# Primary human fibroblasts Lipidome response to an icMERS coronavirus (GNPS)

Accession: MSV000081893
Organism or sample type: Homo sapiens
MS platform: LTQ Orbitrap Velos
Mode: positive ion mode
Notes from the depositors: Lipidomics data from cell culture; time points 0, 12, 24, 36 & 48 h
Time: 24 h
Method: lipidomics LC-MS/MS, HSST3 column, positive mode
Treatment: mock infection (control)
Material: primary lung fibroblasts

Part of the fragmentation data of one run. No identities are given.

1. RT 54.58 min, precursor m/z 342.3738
m_z:282.342 abundance:1, m_z:324.383 abundance:34, m_z:325.307 abundance:2, m_z:342.369 abundance:100

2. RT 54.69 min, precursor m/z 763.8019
m_z:162.956 abundance:3, m_z:164.009 abundance:4, m_z:184.074 abundance:100, m_z:185.077 abundance:16, m_z:186.078 abundance:5, m_z:382.405 abundance:74, m_z:387.292 abundance:2, m_z:388.291 abundance:3, m_z:578.524 abundance:5, m_z:601.517 abundance:3, m_z:623.501 abundance:2

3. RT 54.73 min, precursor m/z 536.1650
m_z:149.045 abundance:54, m_z:167.056 abundance:18, m_z:221.085 abundance:11, m_z:223.064 abundance:10, m_z:225.043 abundance:5, m_z:239.095 abundance:7, m_z:281.052 abundance:59, m_z:299.062 abundance:100, m_z:326.966 abundance:5, m_z:341.019 abundance:8, m_z:344.977 abundance:28, m_z:355.071 abundance:3, m_z:359.029 abundance:16, m_z:415.038 abundance:36

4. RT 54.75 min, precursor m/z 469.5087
m_z:217.204 abundance:5, m_z:329.224 abundance:17, m_z:382.322 abundance:9, m_z:409.302 abundance:5, m_z:410.318 abundance:5, m_z:411.454 abundance:7, m_z:413.320 abundance:9, m_z:421.016 abundance:4, m_z:433.452 abundance:6, m_z:438.825 abundance:5, m_z:441.391 abundance:9, m_z:451.417 abundance:63, m_z:452.449 abundance:100, m_z:453.403 abundance:8

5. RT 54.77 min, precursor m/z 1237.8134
m_z:605.581 abundance:32, m_z:829.679 abundance:41, m_z:884.674 abundance:61, m_z:886.756 abundance:96, m_z:887.899 abundance:33, m_z:928.880 abundance:63, m_z:930.920 abundance:85, m_z:939.322 abundance:37, m_z:940.596 abundance:100, m_z:995.743 abundance:39, m_z:996.868 abundance:89, m_z:1031.832 abundance:44, m_z:1051.902 abundance:26, m_z:1220.117 abundance:89

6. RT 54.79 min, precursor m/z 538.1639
m_z:149.045 abundance:81, m_z:151.042 abundance:23, m_z:167.056 abundance:24, m_z:223.065 abundance:12, m_z:281.051 abundance:50, m_z:282.052 abundance:23, m_z:283.049 abundance:54, m_z:299.062 abundance:88, m_z:300.063 abundance:42, m_z:301.059 abundance:100, m_z:346.974 abundance:32, m_z:361.027 abundance:21, m_z:416.037 abundance:13, m_z:417.035 abundance:83

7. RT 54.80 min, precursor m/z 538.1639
m_z:281.065 abundance:8, m_z:282.069 abundance:4, m_z:283.069 abundance:11, m_z:504.260 abundance:2, m_z:505.184 abundance:36, m_z:521.150 abundance:100, m_z:521.950 abundance:3

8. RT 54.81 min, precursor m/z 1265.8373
m_z:309.266 abundance:100, m_z:310.285 abundance:63, m_z:335.378 abundance:21, m_z:575.601 abundance:21, m_z:657.701 abundance:28, m_z:683.617 abundance:22, m_z:829.815 abundance:30, m_z:896.626 abundance:20, m_z:981.850 abundance:20, m_z:1021.935 abundance:22, m_z:1206.978 abundance:22, m_z:1218.354 abundance:22, m_z:1248.193 abundance:27, m_z:1249.157 abundance:38

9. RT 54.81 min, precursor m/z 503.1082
m_z:147.066 abundance:5, m_z:149.045 abundance:100, m_z:167.056 abundance:30, m_z:221.085 abundance:18, m_z:239.095 abundance:11, m_z:281.052 abundance:47, m_z:299.062 abundance:82, m_z:326.966 abundance:10, m_z:341.018 abundance:10, m_z:344.977 abundance:53, m_z:359.029 abundance:20, m_z:399.006 abundance:2, m_z:415.037 abundance:26

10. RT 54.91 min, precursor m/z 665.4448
m_z:184.052 abundance:9, m_z:553.541 abundance:16, m_z:591.593 abundance:9, m_z:605.633 abundance:15, m_z:607.822 abundance:29, m_z:608.629 abundance:33, m_z:609.470 abundance:96, m_z:629.875 abundance:18, m_z:630.703 abundance:45, m_z:633.813 abundance:12, m_z:646.693 abundance:37, m_z:647.624 abundance:100, m_z:648.691 abundance:31, m_z:656.628 abundance:17

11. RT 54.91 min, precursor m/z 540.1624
m_z:149.045 abundance:55, m_z:151.042 abundance:42, m_z:167.056 abundance:19, m_z:283.049 abundance:58, m_z:284.049 abundance:19, m_z:285.046 abundance:22, m_z:299.062 abundance:31, m_z:300.063 abundance:29, m_z:301.059 abundance:100, m_z:302.060 abundance:35, m_z:303.056 abundance:39, m_z:346.974 abundance:18, m_z:417.035 abundance:24, m_z:419.033 abundance:63

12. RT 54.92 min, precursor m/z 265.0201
m_z:248.987 abundance:2, m_z:249.996 abundance:1, m_z:254.963 abundance:1, m_z:265.020 abundance:100

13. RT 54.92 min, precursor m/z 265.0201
m_z:113.051 abundance:11, m_z:132.162 abundance:67, m_z:133.115 abundance:69, m_z:135.055 abundance:9, m_z:137.145 abundance:10, m_z:165.121 abundance:14, m_z:191.107 abundance:12, m_z:205.142 abundance:19, m_z:206.217 abundance:15, m_z:218.179 abundance:8, m_z:219.207 abundance:15, m_z:229.146 abundance:10, m_z:234.190 abundance:8, m_z:247.206 abundance:100

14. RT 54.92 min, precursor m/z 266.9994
m_z:106.901 abundance:52, m_z:119.903 abundance:39, m_z:170.812 abundance:48, m_z:224.978 abundance:100

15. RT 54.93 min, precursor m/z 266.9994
m_z:137.167 abundance:4, m_z:155.104 abundance:4, m_z:167.204 abundance:5, m_z:169.116 abundance:10, m_z:179.116 abundance:8, m_z:181.206 abundance:4, m_z:189.028 abundance:5, m_z:189.852 abundance:4, m_z:207.207 abundance:15, m_z:209.209 abundance:16, m_z:211.176 abundance:13, m_z:231.285 abundance:6, m_z:239.277 abundance:19, m_z:249.229 abundance:100

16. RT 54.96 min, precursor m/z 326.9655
m_z:98.985 abundance:2, m_z:153.070 abundance:1, m_z:215.071 abundance:1, m_z:229.101 abundance:1, m_z:233.037 abundance:3, m_z:251.047 abundance:2, m_z:296.917 abundance:1, m_z:311.941 abundance:2, m_z:326.966 abundance:100

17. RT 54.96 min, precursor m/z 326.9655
m_z:127.106 abundance:9, m_z:175.071 abundance:24, m_z:177.183 abundance:8, m_z:194.247 abundance:5, m_z:239.182 abundance:6, m_z:251.132 abundance:100, m_z:253.243 abundance:8, m_z:291.255 abundance:6, m_z:308.361 abundance:11, m_z:309.321 abundance:23

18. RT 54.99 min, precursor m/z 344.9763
m_z:111.134 abundance:7, m_z:123.930 abundance:3, m_z:137.144 abundance:5, m_z:175.121 abundance:5, m_z:199.169 abundance:4, m_z:226.856 abundance:5, m_z:244.190 abundance:3, m_z:273.306 abundance:6, m_z:288.188 abundance:3, m_z:309.327 abundance:5, m_z:317.338 abundance:6, m_z:327.369 abundance:100, m_z:328.176 abundance:28, m_z:329.069 abundance:4

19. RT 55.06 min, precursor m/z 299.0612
m_z:91.010 abundance:87, m_z:137.980 abundance:84, m_z:167.974 abundance:88, m_z:194.167 abundance:75, m_z:243.768 abundance:100, m_z:251.302 abundance:85, m_z:252.827 abundance:84

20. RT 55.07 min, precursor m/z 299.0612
m_z:118.011 abundance:29, m_z:150.127 abundance:30, m_z:161.167 abundance:33, m_z:163.214 abundance:25, m_z:198.255 abundance:34, m_z:199.226 abundance:19, m_z:200.136 abundance:25, m_z:227.018 abundance:100, m_z:240.173 abundance:61, m_z:258.289 abundance:20, m_z:263.280 abundance:65, m_z:270.841 abundance:34, m_z:279.052 abundance:20, m_z:282.331 abundance:44

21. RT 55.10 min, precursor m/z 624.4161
m_z:221.078 abundance:18, m_z:295.090 abundance:27, m_z:369.283 abundance:15, m_z:443.262 abundance:8, m_z:512.310 abundance:10, m_z:536.668 abundance:10, m_z:564.670 abundance:15, m_z:566.626 abundance:22, m_z:567.468 abundance:18, m_z:568.421 abundance:62, m_z:589.707 abundance:11, m_z:592.636 abundance:8, m_z:606.593 abundance:100, m_z:607.530 abundance:44

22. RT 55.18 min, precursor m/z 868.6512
m_z:307.304 abundance:30, m_z:584.320 abundance:12, m_z:612.793 abundance:10, m_z:613.719 abundance:38, m_z:627.688 abundance:100, m_z:683.713 abundance:60, m_z:727.794 abundance:78, m_z:737.767 abundance:9, m_z:808.797 abundance:15, m_z:809.699 abundance:23, m_z:810.755 abundance:43, m_z:836.989 abundance:11, m_z:850.820 abundance:57, m_z:851.897 abundance:23

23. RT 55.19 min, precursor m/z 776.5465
m_z:184.088 abundance:7, m_z:185.068 abundance:2, m_z:186.007 abundance:2, m_z:385.352 abundance:18, m_z:386.357 abundance:33, m_z:387.353 abundance:21, m_z:390.351 abundance:74, m_z:391.353 abundance:100, m_z:392.361 abundance:54, m_z:591.655 abundance:35, m_z:635.633 abundance:10, m_z:733.605 abundance:6, m_z:757.797 abundance:5, m_z:758.712 abundance:33

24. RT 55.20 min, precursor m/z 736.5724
m_z:125.000 abundance:3, m_z:184.073 abundance:100, m_z:185.077 abundance:25, m_z:186.078 abundance:10

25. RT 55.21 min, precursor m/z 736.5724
m_z:184.057 abundance:100, m_z:185.011 abundance:29, m_z:186.032 abundance:9, m_z:359.280 abundance:5, m_z:378.317 abundance:16, m_z:612.682 abundance:2, m_z:718.587 abundance:5

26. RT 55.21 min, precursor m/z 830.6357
m_z:125.000 abundance:2, m_z:146.982 abundance:58, m_z:162.956 abundance:6, m_z:184.073 abundance:57, m_z:185.076 abundance:2, m_z:223.972 abundance:2, m_z:246.089 abundance:21, m_z:247.092 abundance:6, m_z:625.521 abundance:21, m_z:647.501 abundance:100, m_z:771.493 abundance:16

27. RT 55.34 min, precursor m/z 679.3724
m_z:184.129 abundance:2, m_z:305.360 abundance:12, m_z:322.065 abundance:24, m_z:323.382 abundance:61, m_z:511.364 abundance:4, m_z:567.434 abundance:23, m_z:623.479 abundance:100, m_z:660.956 abundance:7, m_z:662.234 abundance:75

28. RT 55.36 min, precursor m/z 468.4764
m_z:325.372 abundance:2, m_z:329.257 abundance:3, m_z:396.416 abundance:8, m_z:408.417 abundance:8, m_z:433.443 abundance:6, m_z:436.467 abundance:4, m_z:449.720 abundance:3, m_z:450.678 abundance:25, m_z:451.502 abundance:100

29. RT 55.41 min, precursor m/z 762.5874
m_z:184.042 abundance:100, m_z:185.002 abundance:27, m_z:186.016 abundance:8, m_z:719.612 abundance:13

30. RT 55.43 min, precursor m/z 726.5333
m_z:361.342 abundance:20, m_z:362.332 abundance:32, m_z:363.340 abundance:18, m_z:364.315 abundance:86, m_z:365.304 abundance:100, m_z:366.306 abundance:43, m_z:608.858 abundance:2, m_z:667.643 abundance:3, m_z:707.683 abundance:23, m_z:708.623 abundance:35
